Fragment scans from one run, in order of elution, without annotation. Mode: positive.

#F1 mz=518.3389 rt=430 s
103.042,28;117.098,31;169.106,25;184.078,26;255.150,21;337.257,21;375.205,34;433.241,28;473.294,45;482.315,61;482.817,56;489.324,27;491.307,54;515.336,77;515.367,100;516.336,41;516.377,84

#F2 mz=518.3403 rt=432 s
103.045,35;117.096,44;131.075,27;184.075,42;249.105,31;313.197,26;317.158,47;375.202,27;433.246,36;482.317,44;489.318,53;489.826,27;491.299,63;515.288,33;515.332,73;515.370,100;516.336,39;516.378,77

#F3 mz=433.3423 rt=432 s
95.090,6;121.105,6;135.121,11;145.107,10;147.121,15;159.120,15;161.136,23;173.139,7;175.152,6;215.183,6;255.214,99;256.217,24;273.224,100;274.227,29;357.283,7;413.343,8;415.320,19;416.325,6

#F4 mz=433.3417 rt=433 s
109.106,6;121.105,8;133.106,6;135.122,8;145.106,7;147.120,14;159.122,10;161.137,18;173.137,11;175.152,5;255.214,100;256.217,24;273.225,86;274.227,21;357.278,6;413.343,8;415.323,20;416.326,6

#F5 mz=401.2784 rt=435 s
95.092,8;109.105,9;121.105,12;135.121,12;147.123,16;151.079,100;152.084,14;161.137,11;163.152,8;175.154,7;177.096,9;191.110,50;192.112,6;203.181,8;205.127,11;257.233,19;258.234,7;385.350,7

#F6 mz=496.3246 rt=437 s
155.016,43;184.078,100;345.244,39;389.217,36;447.258,31;467.315,80;467.813,35;468.310,31;479.343,45;493.308,39;493.349,95;494.299,45;494.360,62

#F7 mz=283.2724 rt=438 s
69.076,39;79.060,34;81.076,61;83.091,86;93.075,75;95.090,90;97.070,58;97.106,78;107.090,100;109.106,51;111.085,45;121.106,91;125.100,33;135.121,98;139.116,35;149.137,75;163.152,44;177.168,30

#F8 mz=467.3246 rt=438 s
149.100,4;151.080,4;189.130,2;194.131,5;261.185,4;295.169,3;317.248,100;318.250,23;319.256,4;339.223,3;357.229,2;464.313,5;465.298,6

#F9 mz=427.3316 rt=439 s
107.089,3;109.107,4;123.121,3;135.121,7;137.064,3;151.080,100;152.084,9;153.132,3;165.095,4;177.096,6;191.111,21;205.126,11;321.214,4;339.224,26;340.226,4;357.234,16;358.238,3;375.243,4

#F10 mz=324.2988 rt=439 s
79.059,25;81.076,81;83.090,24;93.074,39;95.090,98;107.090,36;109.106,69;119.090,22;121.106,40;123.121,27;133.105,21;135.121,44;147.120,20;149.137,23;161.137,20;163.153,21;306.282,100;307.268,35

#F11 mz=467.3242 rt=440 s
120.086,3;121.106,3;149.099,9;151.079,7;194.132,8;315.234,4;317.248,100;318.250,18;319.249,3;339.223,7;357.234,3;413.346,4;464.295,5;465.302,14

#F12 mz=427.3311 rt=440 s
109.106,4;123.084,3;123.121,4;135.122,6;147.121,4;151.079,100;152.084,11;165.095,8;177.095,5;191.110,18;192.114,4;205.126,10;321.213,11;339.223,38;340.226,7;357.235,23;358.236,8;375.243,8

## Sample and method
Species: Mus musculus
MS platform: impact
This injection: latitude and longitude as deposited: 32.84 N, 117.26 W; method: LC-MS C18 positive ESI, maXis Impact; extract: 50% methanol; time: day 90 post-infection; health: Chagas disease (infected); treatment: Trypanosoma cruzi infection (CL+Luc); material: feces; infection phase: post
Repository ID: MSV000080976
